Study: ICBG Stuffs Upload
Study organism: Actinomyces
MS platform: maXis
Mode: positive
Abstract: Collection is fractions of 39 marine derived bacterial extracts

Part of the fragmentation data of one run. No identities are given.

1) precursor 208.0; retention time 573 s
88.4 | 0.52
89.1 | 0.52
94.9 | 0.14
96.9 | 0.42
105.0 | 0.50
105.0 | 0.15
121.0 | 0.44
127.0 | 0.36
136.2 | 0.33
138.0 | 0.43
139.0 | 0.25
139.0 | 0.52
142.4 | 0.62
146.2 | 0.46
148.9 | 0.45
157.0 | 0.50
159.9 | 0.42
164.6 | 0.19
168.9 | 0.36
169.9 | 0.44
175.0 | 1.00
178.4 | 0.46
185.0 | 0.31
187.9 | 0.52
188.9 | 0.49
191.9 | 0.44
192.2 | 0.05
193.9 | 0.52
195.1 | 0.33

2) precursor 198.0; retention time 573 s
51.2 | 0.31
53.6 | 0.22
91.4 | 0.27
98.0 | 0.28
115.0 | 0.20
116.0 | 0.16
116.9 | 0.29
117.9 | 0.27
120.8 | 0.08
121.0 | 0.62
121.8 | 0.18
122.9 | 0.29
132.9 | 0.22
138.0 | 0.24
139.0 | 0.26
140.0 | 0.29
141.0 | 0.25
142.1 | 0.18
143.4 | 0.37
155.0 | 0.19
157.0 | 1.00
157.1 | 0.08
158.0 | 0.18
158.9 | 0.33
159.0 | 0.59
161.4 | 0.03
163.0 | 0.29
175.0 | 0.29
175.4 | 0.12
177.0 | 0.72
186.9 | 0.32

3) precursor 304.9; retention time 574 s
56.4 | 0.32
78.1 | 0.37
104.9 | 0.29
118.9 | 0.24
126.1 | 0.24
168.9 | 0.36
173.0 | 0.24
180.7 | 0.48
182.8 | 0.22
185.9 | 0.19
191.9 | 0.33
199.1 | 0.28
207.9 | 0.32
209.5 | 0.26
227.0 | 0.22
227.2 | 0.29
227.9 | 1.00
228.4 | 0.40
228.9 | 0.38
229.4 | 0.31
236.9 | 0.32
238.9 | 0.47
239.9 | 0.20
245.8 | 0.22
245.9 | 0.37
245.9 | 0.24
247.4 | 0.30
248.9 | 0.32
255.9 | 0.33
260.9 | 0.37
261.9 | 0.24
263.9 | 0.63
269.9 | 0.36
270.9 | 0.37
281.9 | 0.33
305.2 | 0.32

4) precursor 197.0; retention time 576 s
52.1 | 0.19
55.0 | 0.11
57.0 | 0.21
65.4 | 0.17
84.8 | 0.13
94.1 | 0.23
95.2 | 0.14
107.0 | 0.16
107.9 | 0.18
110.7 | 0.13
114.0 | 0.25
114.9 | 0.07
115.9 | 0.13
116.0 | 0.07
121.0 | 0.70
122.9 | 0.29
133.8 | 0.11
139.0 | 0.46
139.9 | 0.18
141.0 | 0.21
143.0 | 0.13
143.3 | 0.09
149.9 | 0.15
157.0 | 1.00
157.7 | 0.05
158.0 | 0.15
159.0 | 0.14
175.0 | 0.25
175.0 | 0.62
176.0 | 0.19
176.5 | 0.20
176.9 | 0.13
177.0 | 0.36
177.2 | 0.10
177.8 | 0.06
194.9 | 0.23

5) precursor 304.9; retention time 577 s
72.3 | 0.16
88.1 | 0.19
89.8 | 0.24
98.2 | 0.16
116.6 | 0.17
134.5 | 0.24
167.6 | 0.24
177.4 | 0.19
177.9 | 0.25
193.9 | 0.20
208.9 | 0.17
209.9 | 0.33
213.9 | 0.16
222.4 | 0.21
227.9 | 0.22
230.4 | 0.23
235.9 | 0.22
235.9 | 0.20
236.9 | 0.19
238.9 | 0.18
243.9 | 0.21
243.9 | 0.19
245.9 | 0.44
246.9 | 0.42
248.9 | 0.15
250.9 | 0.26
256.9 | 0.15
258.9 | 0.15
259.9 | 0.21
260.9 | 0.22
263.8 | 0.15
263.9 | 1.00
264.0 | 0.17
264.9 | 0.18
266.9 | 0.19
281.9 | 0.31

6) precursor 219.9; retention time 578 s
53.9 | 0.08
116.9 | 0.55
120.7 | 0.20
123.1 | 0.57
134.9 | 0.47
134.9 | 0.31
139.0 | 0.47
140.9 | 0.40
150.9 | 0.24
153.0 | 0.49
159.0 | 0.44
166.9 | 0.15
168.9 | 0.40
169.9 | 0.40
171.0 | 0.44
173.0 | 0.44
174.0 | 0.24
177.0 | 0.38
178.9 | 0.27
181.9 | 0.46
183.1 | 0.49
186.0 | 0.13
196.9 | 0.35
199.4 | 1.00
209.4 | 0.05

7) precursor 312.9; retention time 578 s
73.7 | 0.35
81.6 | 0.30
119.8 | 0.36
135.0 | 0.32
144.9 | 0.46
145.9 | 0.35
162.9 | 0.43
172.3 | 0.55
178.9 | 0.43
188.9 | 0.40
202.1 | 0.31
212.9 | 0.44
221.9 | 0.46
226.8 | 0.43
232.9 | 0.29
234.9 | 0.39
236.9 | 0.51
237.9 | 0.43
240.9 | 0.45
245.9 | 0.46
246.9 | 0.29
249.9 | 0.49
258.9 | 1.00
261.9 | 0.35
268.9 | 0.29
273.4 | 0.42
273.9 | 0.43
276.9 | 0.53
277.9 | 0.39
287.4 | 0.41
287.9 | 0.35
288.0 | 0.35
290.9 | 0.37
294.9 | 0.33
295.9 | 0.35
312.9 | 0.41

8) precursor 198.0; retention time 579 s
46.8 | 0.15
61.8 | 0.17
65.7 | 0.15
96.9 | 0.18
100.4 | 0.15
104.1 | 0.23
107.0 | 0.24
113.9 | 0.20
117.0 | 0.55
117.9 | 0.27
121.0 | 0.24
121.0 | 0.21
122.0 | 0.20
125.0 | 0.24
128.6 | 0.16
134.9 | 0.21
139.0 | 0.65
140.0 | 0.39
140.1 | 0.19
141.0 | 0.21
141.9 | 0.18
144.2 | 0.23
157.0 | 1.00
157.2 | 0.17
157.5 | 0.20
159.0 | 0.31
159.0 | 0.18
159.5 | 0.17
168.9 | 0.21
170.0 | 0.18
172.0 | 0.18
175.0 | 0.45
175.0 | 0.17
177.0 | 0.15
178.0 | 0.28
193.0 | 0.25

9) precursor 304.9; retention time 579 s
119.5 | 0.21
127.8 | 0.22
128.9 | 0.27
132.7 | 0.25
143.0 | 0.17
166.9 | 0.19
177.2 | 0.26
209.9 | 0.18
211.9 | 0.29
212.9 | 0.28
215.9 | 0.18
223.9 | 0.33
227.9 | 1.00
228.9 | 0.41
230.8 | 0.17
237.9 | 0.65
245.9 | 0.75
246.9 | 0.51
247.9 | 0.28
249.1 | 0.24
254.8 | 0.24
255.9 | 0.17
260.9 | 0.28
261.4 | 0.33
261.9 | 0.18
263.7 | 0.22
263.9 | 0.48
265.9 | 0.20
266.9 | 0.19
267.9 | 0.18
269.4 | 0.32
269.9 | 0.28
271.4 | 0.27
274.4 | 0.30
282.3 | 0.29
291.0 | 0.24

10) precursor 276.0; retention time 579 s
132.9 | 0.20
134.9 | 0.19
149.1 | 0.19
150.9 | 0.22
151.9 | 0.24
151.9 | 0.17
158.7 | 0.19
160.9 | 0.18
162.0 | 0.17
165.9 | 0.39
167.9 | 0.36
168.9 | 0.30
169.9 | 0.24
176.9 | 0.18
180.9 | 0.22
183.9 | 0.19
184.9 | 0.21
193.9 | 0.44
198.9 | 1.00
200.9 | 0.19
201.9 | 0.26
203.0 | 0.21
203.9 | 0.18
204.9 | 0.19
212.0 | 0.20
213.9 | 0.32
214.9 | 0.22
216.9 | 0.56
219.9 | 0.19
231.0 | 0.27
235.0 | 0.79
235.9 | 0.30
237.0 | 0.27
245.9 | 0.23
250.4 | 0.20
253.0 | 0.24

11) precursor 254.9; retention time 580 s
82.1 | 0.43
101.8 | 0.51
111.1 | 0.42
117.7 | 0.39
119.4 | 0.36
132.9 | 0.36
150.9 | 0.34
157.0 | 0.36
165.9 | 0.41
167.9 | 0.73
169.9 | 0.39
176.9 | 0.44
177.9 | 0.43
178.9 | 0.28
181.9 | 0.28
183.9 | 0.29
183.9 | 0.39
185.9 | 0.41
187.0 | 0.35
195.9 | 0.30
197.1 | 0.39
198.9 | 1.00
199.0 | 0.46
200.9 | 0.53
201.9 | 0.31
203.9 | 0.39
208.9 | 0.36
213.9 | 0.33
216.9 | 1.00
217.9 | 0.42
218.9 | 0.31
221.9 | 0.32
225.9 | 0.48
234.9 | 0.39
236.9 | 0.36
249.9 | 0.34

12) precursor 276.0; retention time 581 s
61.8 | 0.22
84.3 | 0.18
96.9 | 0.22
111.7 | 0.16
133.1 | 0.20
134.9 | 0.18
139.0 | 0.19
150.9 | 0.37
166.9 | 0.17
167.9 | 0.17
167.9 | 0.29
168.9 | 0.38
172.5 | 0.19
176.4 | 0.19
177.4 | 0.18
177.9 | 0.32
180.6 | 0.17
180.9 | 0.28
181.9 | 0.21
183.9 | 0.25
186.9 | 0.29
191.0 | 0.18
191.4 | 0.18
195.9 | 0.23
198.9 | 0.49
200.9 | 0.27
201.9 | 0.18
203.9 | 0.19
208.9 | 0.31
209.4 | 0.18
213.5 | 0.17
213.9 | 0.34
216.9 | 0.37
217.9 | 0.16
234.9 | 1.00
236.0 | 0.34

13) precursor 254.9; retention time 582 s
106.7 | 0.31
107.0 | 0.30
117.0 | 0.31
121.0 | 0.35
132.9 | 0.34
140.9 | 0.25
149.9 | 0.24
150.9 | 0.33
153.0 | 0.30
165.9 | 0.29
165.9 | 0.26
167.9 | 0.73
175.9 | 0.27
178.2 | 0.30
181.9 | 0.25
183.9 | 0.32
184.9 | 0.25
186.9 | 0.30
194.9 | 0.28
195.9 | 0.36
198.9 | 1.00
201.0 | 0.28
203.9 | 0.28
205.9 | 0.28
205.9 | 0.25
206.5 | 0.30
208.9 | 0.45
209.4 | 0.29
210.0 | 0.35
212.9 | 0.25
216.9 | 0.48
217.9 | 0.38
234.9 | 0.67
237.0 | 0.29
248.9 | 0.28
253.0 | 0.38

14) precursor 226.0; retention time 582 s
47.4 | 0.63
55.7 | 0.48
60.8 | 0.42
105.9 | 1.00
118.9 | 0.49
121.0 | 0.82
123.0 | 0.46
131.0 | 0.44
132.0 | 0.38
139.0 | 0.47
139.0 | 0.72
142.0 | 0.37
150.2 | 0.61
150.9 | 0.54
153.9 | 0.41
157.0 | 0.50
158.0 | 0.48
160.9 | 0.51
161.4 | 0.61
164.0 | 0.40
164.9 | 0.44
165.0 | 0.42
167.0 | 0.37
167.9 | 0.49
169.4 | 0.54
173.9 | 0.60
175.0 | 0.48
178.4 | 0.43
178.9 | 0.96
182.9 | 0.46
185.0 | 0.86
185.9 | 0.46
186.9 | 0.56
192.9 | 0.58
203.0 | 0.43
226.0 | 0.36

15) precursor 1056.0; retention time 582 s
46.9 | 0.05
132.9 | 0.21
137.1 | 0.47
184.5 | 0.39
722.6 | 0.39
734.6 | 0.36
809.1 | 0.52
812.0 | 0.50
850.5 | 0.54
874.6 | 0.34
899.6 | 0.48
907.6 | 0.22
944.0 | 1.00
944.1 | 0.38
945.0 | 0.42
945.0 | 0.77
946.0 | 0.18
961.4 | 0.32
1052.0 | 0.24

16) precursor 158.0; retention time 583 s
75.5 | 0.54
82.7 | 0.12
98.6 | 0.16
107.0 | 0.54
112.5 | 0.40
116.0 | 1.00
116.9 | 0.53
125.0 | 0.55
134.0 | 0.54
145.0 | 0.48

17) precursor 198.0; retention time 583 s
48.4 | 0.16
72.6 | 0.21
79.7 | 0.19
84.1 | 0.23
86.1 | 0.23
92.1 | 0.18
95.0 | 0.19
100.0 | 0.23
106.1 | 0.14
113.0 | 0.17
121.0 | 0.50
122.0 | 0.14
132.9 | 0.18
134.9 | 0.15
135.9 | 0.15
139.0 | 0.58
141.0 | 0.23
141.2 | 0.16
142.9 | 0.21
148.9 | 0.17
150.9 | 0.19
152.9 | 0.17
154.0 | 0.15
154.9 | 0.17
155.6 | 0.20
157.0 | 1.00
158.0 | 0.15
159.0 | 0.15
173.0 | 0.20
175.0 | 0.55
175.0 | 0.19
176.0 | 0.22
176.0 | 0.16
177.0 | 0.39
193.0 | 0.17
195.0 | 0.17

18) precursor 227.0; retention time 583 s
49.7 | 0.35
64.9 | 0.34
93.5 | 0.32
100.0 | 0.36
105.0 | 0.44
116.0 | 0.34
117.0 | 0.35
118.9 | 0.74
122.0 | 0.31
123.0 | 0.38
128.9 | 0.40
132.0 | 0.32
133.9 | 0.33
139.0 | 0.73
142.4 | 0.43
143.0 | 0.47
144.9 | 0.34
156.8 | 0.37
157.0 | 0.36
157.0 | 0.41
157.3 | 0.54
160.4 | 0.46
160.9 | 0.41
167.9 | 0.40
168.9 | 0.35
170.6 | 0.31
173.9 | 0.42
175.0 | 0.88
178.9 | 0.33
179.3 | 0.45
185.0 | 1.00
186.9 | 0.43
187.4 | 0.34
194.0 | 0.45
201.4 | 0.38
205.9 | 0.39

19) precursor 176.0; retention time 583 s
77.1 | 0.76
82.2 | 0.44
85.5 | 0.62
86.6 | 0.11
89.8 | 0.59
125.3 | 0.50
138.0 | 0.20
139.0 | 0.48
146.0 | 0.48
157.0 | 1.00
158.0 | 0.46
159.0 | 0.63
167.1 | 0.60
171.0 | 0.60
176.0 | 0.33

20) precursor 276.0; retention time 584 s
56.8 | 0.18
59.5 | 0.16
61.1 | 0.19
71.4 | 0.16
83.3 | 0.27
84.7 | 0.21
97.2 | 0.21
115.2 | 0.24
120.3 | 0.23
128.9 | 0.16
135.0 | 0.20
139.0 | 0.17
162.9 | 0.20
165.9 | 0.40
167.9 | 0.55
168.9 | 0.29
171.0 | 0.16
183.9 | 0.51
184.9 | 0.17
185.9 | 0.32
186.9 | 0.17
190.7 | 0.22
194.3 | 0.19
198.9 | 0.42
199.0 | 0.22
199.4 | 0.17
199.9 | 0.24
200.9 | 0.26
201.9 | 0.32
208.9 | 0.19
213.9 | 0.20
216.9 | 0.53
217.9 | 0.17
235.0 | 1.00
239.9 | 0.19
259.9 | 0.23

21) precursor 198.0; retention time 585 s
46.9 | 0.27
52.7 | 0.26
56.1 | 0.34
80.1 | 0.38
80.3 | 0.35
81.4 | 0.27
83.6 | 0.33
90.9 | 0.23
107.0 | 0.32
114.0 | 0.28
117.0 | 0.31
117.9 | 0.25
121.0 | 0.35
122.0 | 0.28
123.0 | 0.34
125.1 | 0.31
125.9 | 0.35
128.8 | 0.30
129.0 | 0.23
130.0 | 0.33
132.9 | 0.35
138.0 | 0.25
139.0 | 0.84
140.0 | 0.22
141.0 | 0.41
141.6 | 0.23
147.0 | 0.31
157.0 | 1.00
158.0 | 0.38
159.0 | 0.65
159.0 | 0.24
167.3 | 0.22
169.0 | 0.24
175.0 | 0.77
177.0 | 0.38
179.0 | 0.23

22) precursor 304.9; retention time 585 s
56.9 | 0.31
85.0 | 0.25
140.4 | 0.29
176.4 | 0.21
180.1 | 0.27
182.4 | 0.24
190.9 | 0.23
199.9 | 0.29
206.0 | 0.21
207.9 | 0.26
209.9 | 0.23
210.9 | 0.18
216.1 | 0.26
224.9 | 0.28
227.9 | 0.74
228.9 | 0.27
229.9 | 0.23
234.0 | 0.23
235.9 | 0.26
237.9 | 1.00
243.9 | 0.33
243.9 | 0.21
245.9 | 0.36
245.9 | 0.19
252.0 | 0.21
254.9 | 0.20
255.9 | 0.21
261.2 | 0.32
263.9 | 0.60
265.9 | 0.23
266.9 | 0.22
273.1 | 0.28
275.1 | 0.21
279.9 | 0.22
281.9 | 0.21
286.9 | 0.29

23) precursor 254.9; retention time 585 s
101.9 | 0.18
132.9 | 0.29
133.9 | 0.18
135.0 | 0.28
149.9 | 0.25
157.0 | 0.23
165.9 | 0.51
167.9 | 0.37
168.9 | 0.19
169.9 | 0.21
175.0 | 0.24
178.9 | 0.25
180.9 | 0.24
181.4 | 0.32
182.0 | 0.22
183.9 | 0.48
186.0 | 0.31
186.9 | 0.31
187.9 | 0.20
198.0 | 0.20
198.9 | 0.65
200.9 | 0.28
201.9 | 0.22
203.9 | 0.21
206.9 | 0.23
208.9 | 0.22
213.9 | 0.24
216.9 | 0.19
217.0 | 0.21
217.9 | 0.28
230.9 | 0.26
231.4 | 0.22
234.9 | 1.00
236.9 | 0.36
253.0 | 0.25
253.1 | 0.19

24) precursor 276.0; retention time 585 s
57.3 | 0.18
58.4 | 0.18
63.5 | 0.18
67.4 | 0.21
71.0 | 0.23
71.3 | 0.17
80.6 | 0.19
96.8 | 0.18
137.9 | 0.18
153.0 | 0.29
160.9 | 0.17
165.9 | 0.32
168.9 | 0.19
169.5 | 0.20
178.9 | 0.32
180.9 | 0.17
180.9 | 0.19
182.9 | 0.25
183.9 | 0.44
188.0 | 0.18
189.0 | 0.20
198.9 | 0.62
199.9 | 0.20
201.9 | 0.41
203.9 | 0.19
208.9 | 0.43
209.9 | 0.22
211.9 | 0.23
216.9 | 0.50
219.9 | 0.24
220.9 | 0.23
230.9 | 0.20
235.0 | 1.00
235.9 | 0.18
237.0 | 0.38
238.4 | 0.25

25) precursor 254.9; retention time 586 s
53.0 | 0.44
53.6 | 0.41
85.6 | 0.40
101.9 | 0.48
114.6 | 0.50
134.9 | 0.44
141.1 | 0.40
149.9 | 0.41
156.0 | 0.42
160.9 | 0.51
165.9 | 0.47
167.9 | 0.75
168.9 | 0.51
175.0 | 0.43
178.9 | 0.48
180.9 | 0.41
181.9 | 0.52
183.9 | 0.44
185.9 | 0.54
191.9 | 0.46
193.9 | 0.52
194.9 | 0.60
198.9 | 0.87
200.9 | 0.47
203.9 | 0.43
208.9 | 0.56
210.9 | 0.46
215.9 | 0.52
216.9 | 1.00
217.3 | 0.52
217.9 | 0.42
218.9 | 0.42
220.4 | 0.43
235.0 | 0.60
239.9 | 0.55
253.0 | 0.80

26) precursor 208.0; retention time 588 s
48.2 | 0.37
65.4 | 0.47
69.2 | 0.30
105.0 | 0.37
108.9 | 0.37
120.8 | 0.31
120.9 | 0.43
120.9 | 0.21
121.0 | 0.11
123.0 | 0.68
139.0 | 1.00
141.0 | 0.42
141.4 | 0.18
143.0 | 0.10
144.0 | 0.36
151.4 | 0.12
156.4 | 0.38
157.0 | 0.45
157.4 | 0.07
158.0 | 0.42
167.0 | 0.48
168.9 | 0.30
168.9 | 0.27
169.0 | 0.29
171.0 | 0.43
175.3 | 0.21
185.0 | 0.31
187.0 | 0.39
187.5 | 0.28
203.0 | 0.33

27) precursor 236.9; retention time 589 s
48.6 | 0.52
55.5 | 0.27
56.2 | 0.30
64.6 | 0.29
102.0 | 0.39
128.7 | 0.30
133.9 | 0.27
134.9 | 0.23
140.3 | 0.28
143.9 | 0.37
149.9 | 0.50
150.9 | 0.31
168.9 | 0.65
175.0 | 0.31
178.9 | 0.24
180.9 | 0.40
181.9 | 0.51
182.4 | 0.32
182.9 | 0.31
183.9 | 0.35
185.9 | 0.49
186.9 | 0.37
194.9 | 0.28
198.9 | 0.39
199.0 | 0.34
199.9 | 0.23
199.9 | 0.39
201.9 | 0.24
203.9 | 0.42
208.9 | 0.31
216.9 | 0.25
218.9 | 0.35
228.9 | 0.28
230.9 | 0.41
235.0 | 1.00
236.9 | 0.33

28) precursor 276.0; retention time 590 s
103.2 | 0.18
125.6 | 0.25
126.5 | 0.19
133.9 | 0.18
135.2 | 0.17
153.0 | 0.17
160.9 | 0.17
163.9 | 0.25
166.9 | 0.23
167.9 | 0.30
168.9 | 0.25
182.9 | 0.22
183.9 | 0.23
186.9 | 0.18
194.8 | 0.21
195.9 | 0.34
196.4 | 0.27
198.9 | 0.58
199.0 | 0.25
208.4 | 0.21
209.9 | 0.22
212.0 | 0.19
213.9 | 0.17
216.9 | 0.33
217.9 | 0.19
218.9 | 0.25
221.8 | 0.20
234.7 | 0.21
235.0 | 1.00
235.0 | 0.20
236.0 | 0.28
237.0 | 0.26
245.4 | 0.17
253.0 | 0.30
254.1 | 0.23
255.0 | 0.18

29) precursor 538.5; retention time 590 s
65.0 | 0.66
113.0 | 0.82
136.0 | 0.64
151.0 | 0.57
166.0 | 0.64
223.0 | 0.63
228.1 | 0.52
228.2 | 0.98
229.9 | 0.61
230.8 | 0.55
263.5 | 0.70
277.4 | 0.54
285.1 | 0.70
319.9 | 0.54
320.5 | 0.60
320.9 | 0.81
321.5 | 0.87
321.9 | 1.00
339.5 | 0.90
339.9 | 0.58
341.0 | 0.91
366.8 | 0.60
377.5 | 0.63
395.5 | 0.76
419.8 | 0.54
420.8 | 0.54
435.1 | 0.85
442.5 | 0.60
446.9 | 0.57
451.5 | 0.70
453.8 | 0.57
454.0 | 0.60
467.8 | 0.57
468.1 | 0.87
489.8 | 0.57
511.3 | 0.73

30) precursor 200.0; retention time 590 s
63.3 | 0.17
63.5 | 0.15
67.2 | 0.20
73.7 | 0.17
77.5 | 0.17
108.1 | 0.19
115.9 | 0.14
116.9 | 0.16
121.0 | 0.55
122.9 | 0.90
124.9 | 0.15
131.7 | 0.15
133.5 | 0.16
134.9 | 0.22
139.0 | 0.66
141.0 | 0.35
142.0 | 0.15
144.9 | 0.17
146.0 | 0.15
153.0 | 0.17
157.0 | 0.56
159.0 | 0.56
159.5 | 0.17
163.9 | 0.15
169.0 | 0.17
175.0 | 1.00
176.0 | 0.17
177.0 | 0.63
178.0 | 0.15
179.0 | 0.15
180.9 | 0.22
181.0 | 0.18
191.9 | 0.18
193.0 | 0.16
194.9 | 0.21
195.0 | 0.27

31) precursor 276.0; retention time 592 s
72.7 | 0.27
85.7 | 0.27
128.9 | 0.26
141.8 | 0.25
149.1 | 0.33
150.9 | 0.30
160.9 | 0.44
165.9 | 0.29
167.9 | 0.28
168.9 | 0.36
175.0 | 0.24
175.9 | 0.24
180.9 | 0.28
183.1 | 0.26
184.6 | 0.37
185.9 | 0.27
188.9 | 0.31
194.9 | 0.26
195.9 | 0.41
198.9 | 1.00
200.0 | 0.26
201.9 | 0.30
203.9 | 0.58
208.9 | 0.33
213.9 | 0.27
216.9 | 0.90
218.9 | 0.27
221.9 | 0.30
235.0 | 0.93
235.0 | 0.28
235.9 | 0.49
236.9 | 0.26
237.4 | 0.29
238.9 | 0.26
253.0 | 0.35
256.9 | 0.32

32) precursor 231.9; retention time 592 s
49.5 | 0.21
55.7 | 0.45
62.6 | 0.35
71.0 | 0.26
76.6 | 0.34
82.6 | 0.47
100.9 | 0.32
105.9 | 0.30
109.0 | 0.42
122.1 | 0.42
132.9 | 0.27
133.0 | 0.42
134.0 | 0.35
155.1 | 0.47
158.9 | 0.25
159.0 | 0.37
162.1 | 0.42
167.9 | 0.37
168.9 | 0.35
170.9 | 0.45
178.9 | 0.25
180.9 | 0.31
181.5 | 0.47
181.9 | 0.40
182.4 | 0.55
183.9 | 0.45
190.9 | 0.42
198.9 | 0.36
199.4 | 0.52
199.4 | 0.48
200.4 | 0.55
203.0 | 0.50
208.4 | 1.00
209.0 | 0.18
209.9 | 0.25
216.9 | 0.39

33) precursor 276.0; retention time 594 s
45.4 | 0.15
55.1 | 0.14
67.3 | 0.18
78.8 | 0.14
89.2 | 0.14
101.1 | 0.19
134.9 | 0.18
135.9 | 0.14
140.9 | 0.14
156.7 | 0.16
166.9 | 0.14
167.9 | 0.33
168.9 | 0.15
172.0 | 0.15
173.9 | 0.16
176.7 | 0.14
180.9 | 0.25
181.4 | 0.16
182.9 | 0.15
185.9 | 0.15
186.0 | 0.18
187.9 | 0.17
190.4 | 0.18
193.4 | 0.17
193.9 | 0.14
198.9 | 0.57
200.9 | 0.14
216.9 | 0.80
217.4 | 0.14
217.9 | 0.15
234.9 | 1.00
235.0 | 0.28
235.0 | 0.15
237.0 | 0.16
245.9 | 0.17
253.0 | 0.26

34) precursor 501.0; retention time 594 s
102.1 | 0.40
105.7 | 0.33
136.0 | 0.32
156.1 | 0.42
165.9 | 0.23
216.1 | 0.54
218.6 | 0.34
231.1 | 0.34
251.9 | 0.17
298.8 | 0.35
333.6 | 0.14
356.8 | 0.41
357.9 | 0.52
364.8 | 0.41
372.8 | 0.35
390.8 | 0.35
402.9 | 0.44
408.8 | 0.56
412.8 | 0.33
413.0 | 0.42
423.8 | 0.15
427.8 | 0.39
428.8 | 0.42
443.8 | 0.42
444.8 | 1.00
449.8 | 0.65
452.9 | 0.27
461.8 | 0.32
462.3 | 0.36
462.4 | 0.24
462.8 | 0.55
463.1 | 0.08
463.4 | 0.10
464.7 | 0.25
476.8 | 0.40
480.9 | 0.36

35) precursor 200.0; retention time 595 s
62.2 | 0.32
82.3 | 0.29
83.4 | 0.32
94.4 | 0.31
105.0 | 0.38
116.9 | 0.43
117.0 | 0.26
117.6 | 0.31
121.0 | 0.60
122.0 | 0.29
122.6 | 0.27
123.0 | 0.46
128.9 | 0.24
132.0 | 0.32
136.0 | 0.26
139.0 | 0.45
140.0 | 0.23
141.0 | 1.00
143.0 | 0.24
149.0 | 0.31
153.0 | 0.36
154.3 | 0.25
157.0 | 0.47
158.0 | 0.28
158.9 | 0.28
159.0 | 0.99
166.9 | 0.24
167.9 | 0.32
168.9 | 0.30
169.0 | 0.30
172.9 | 0.28
175.0 | 0.84
176.0 | 0.23
177.0 | 0.65
178.0 | 0.35
179.0 | 0.23

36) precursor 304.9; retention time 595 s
58.2 | 0.24
85.1 | 0.17
106.5 | 0.16
153.0 | 0.19
171.1 | 0.16
177.9 | 0.16
178.9 | 0.15
193.1 | 0.16
199.9 | 0.15
202.9 | 0.19
208.9 | 0.17
209.9 | 0.32
212.9 | 0.23
213.9 | 0.17
217.2 | 0.17
220.9 | 0.15
223.9 | 0.23
225.9 | 0.17
227.1 | 0.19
227.9 | 0.62
229.9 | 0.20
230.9 | 0.16
234.9 | 0.14
237.9 | 0.16
237.9 | 0.15
244.9 | 0.16
245.9 | 0.21
247.9 | 0.14
251.9 | 0.17
252.9 | 0.20
255.9 | 0.23
262.9 | 0.21
263.9 | 1.00
274.6 | 0.21
279.0 | 0.23
301.9 | 0.18

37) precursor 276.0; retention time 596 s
48.5 | 0.23
50.0 | 0.17
55.0 | 0.22
76.3 | 0.18
79.2 | 0.23
85.0 | 0.21
116.9 | 0.23
149.9 | 0.21
150.9 | 0.18
157.0 | 0.19
165.9 | 0.18
167.9 | 0.23
168.9 | 0.35
178.9 | 0.20
185.9 | 0.36
185.9 | 0.26
186.9 | 0.23
195.9 | 0.21
198.9 | 0.94
199.9 | 0.25
200.9 | 0.23
201.9 | 0.20
204.9 | 0.18
207.9 | 0.22
208.9 | 0.29
216.9 | 0.66
218.9 | 0.18
221.9 | 0.25
222.8 | 0.21
224.9 | 0.18
231.9 | 0.18
235.0 | 1.00
236.9 | 0.48
237.0 | 0.20
243.9 | 0.26
253.0 | 0.18

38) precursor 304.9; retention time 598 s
69.7 | 0.18
87.9 | 0.29
99.1 | 0.22
106.0 | 0.17
132.9 | 0.21
160.0 | 0.26
172.5 | 0.23
199.9 | 0.29
202.1 | 0.19
215.4 | 0.24
217.4 | 0.26
220.9 | 0.22
225.9 | 0.20
227.9 | 1.00
229.9 | 0.23
235.9 | 0.24
237.9 | 0.55
238.4 | 0.26
238.9 | 0.19
239.9 | 0.18
245.9 | 0.36
246.9 | 0.21
250.9 | 0.19
257.9 | 0.20
260.9 | 0.27
260.9 | 0.24
261.4 | 0.18
262.9 | 0.25
263.9 | 0.93
264.9 | 0.30
269.9 | 0.26
280.9 | 0.32
282.8 | 0.21
283.9 | 0.27
291.1 | 0.23
299.8 | 0.31

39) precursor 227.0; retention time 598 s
55.5 | 0.48
61.4 | 0.30
68.6 | 0.23
85.5 | 0.35
97.0 | 0.28
98.9 | 0.23
100.9 | 0.25
114.8 | 0.23
116.9 | 0.31
118.9 | 0.26
121.0 | 0.86
132.0 | 0.31
133.9 | 0.23
134.9 | 0.37
139.0 | 0.46
148.9 | 0.23
150.9 | 0.29
157.0 | 0.70
163.0 | 0.32
163.4 | 0.23
164.0 | 0.34
165.4 | 0.26
166.0 | 0.29
167.0 | 0.34
169.9 | 0.43
173.4 | 0.33
175.0 | 0.69
176.0 | 0.33
178.9 | 0.24
185.0 | 1.00
186.9 | 0.27
200.5 | 0.26
200.9 | 0.36
202.3 | 0.27
204.0 | 0.33
205.9 | 0.30

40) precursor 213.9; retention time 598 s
98.0 | 0.70
115.3 | 0.53
121.0 | 0.37
125.0 | 0.45
125.1 | 0.12
125.8 | 0.10
126.0 | 0.54
132.9 | 0.31
134.5 | 0.45
139.0 | 0.31
141.9 | 0.62
157.0 | 0.38
157.9 | 0.51
159.0 | 0.46
162.0 | 0.54
163.4 | 0.51
168.9 | 0.46
175.0 | 0.23
179.4 | 0.44
179.9 | 0.49
182.9 | 1.00
183.9 | 0.66
186.0 | 0.13
186.5 | 0.40
190.9 | 0.60
193.9 | 0.62
195.0 | 0.43
201.0 | 0.18
